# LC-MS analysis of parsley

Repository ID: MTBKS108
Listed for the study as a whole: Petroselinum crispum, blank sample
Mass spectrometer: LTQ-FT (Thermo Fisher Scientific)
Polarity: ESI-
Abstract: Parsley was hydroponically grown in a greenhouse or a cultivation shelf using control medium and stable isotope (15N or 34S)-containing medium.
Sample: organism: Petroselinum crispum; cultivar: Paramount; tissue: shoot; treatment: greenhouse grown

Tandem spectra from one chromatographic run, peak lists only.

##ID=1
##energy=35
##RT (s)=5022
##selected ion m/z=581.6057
peak_mz  Abundance
169.083  33
269.121  16
281.074  100
319.017  41
331.056  62
356.858  14
365.346  15
381.078  66
384.840  14
399.304  23
401.403  20
417.261  27
472.834  32
476.920  34
483.283  37
493.685  47
497.094  53
509.872  17
513.130  45
520.527  33
521.284  74
523.323  28
523.974  17
535.362  65
537.346  30
546.477  16
563.377  97
564.611  27
$$$$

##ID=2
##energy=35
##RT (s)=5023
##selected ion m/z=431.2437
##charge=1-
peak_mz  Abundance
144.961  100
163.055  6
285.349  7
$$$$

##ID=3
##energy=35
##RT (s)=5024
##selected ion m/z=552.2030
peak_mz  Abundance
268.085  10
492.447  10
506.184  35
508.158  100
524.238  7
$$$$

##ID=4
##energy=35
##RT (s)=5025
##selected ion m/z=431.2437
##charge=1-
peak_mz  Abundance
144.981  100
146.033  14
163.016  4
285.300  6
$$$$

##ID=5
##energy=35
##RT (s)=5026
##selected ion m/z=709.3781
peak_mz  Abundance
279.321  100
447.252  18
459.311  5
477.334  13
691.638  7
$$$$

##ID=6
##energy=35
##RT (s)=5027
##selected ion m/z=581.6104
peak_mz  Abundance
265.281  32
269.078  25
281.054  66
317.065  27
319.195  42
330.994  29
344.044  15
381.169  49
381.836  15
383.707  34
407.153  34
424.996  16
441.226  16
447.019  28
491.352  15
494.057  17
501.045  14
519.339  14
520.259  18
523.299  14
525.409  23
535.331  71
537.272  73
545.951  58
551.740  16
553.390  16
563.346  100
564.267  44
$$$$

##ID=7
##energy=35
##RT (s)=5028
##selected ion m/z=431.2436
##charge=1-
peak_mz  Abundance
144.945  100
145.958  10
285.234  6
$$$$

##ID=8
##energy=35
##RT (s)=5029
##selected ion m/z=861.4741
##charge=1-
peak_mz  Abundance
253.139  4
260.221  19
277.242  6
303.257  17
304.240  5
321.282  83
540.438  6
583.317  10
815.152  6
843.433  100
$$$$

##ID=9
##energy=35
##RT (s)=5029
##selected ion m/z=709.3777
peak_mz  Abundance
249.287  6
279.282  100
447.373  11
459.100  5
477.338  10
691.248  6
$$$$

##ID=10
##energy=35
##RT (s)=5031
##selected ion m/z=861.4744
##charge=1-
peak_mz  Abundance
260.100  31
277.240  11
303.210  32
321.304  100
583.353  8
815.513  6
843.360  96
843.991  5
$$$$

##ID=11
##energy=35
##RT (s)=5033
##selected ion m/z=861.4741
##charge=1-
peak_mz  Abundance
260.165  13
261.169  10
278.001  11
304.262  14
321.234  64
322.360  31
583.190  5
682.211  6
695.744  4
818.143  5
844.431  100
$$$$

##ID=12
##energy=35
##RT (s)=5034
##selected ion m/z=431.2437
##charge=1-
peak_mz  Abundance
144.963  100
146.047  61
147.022  15
387.187  15
414.293  5
415.339  8
$$$$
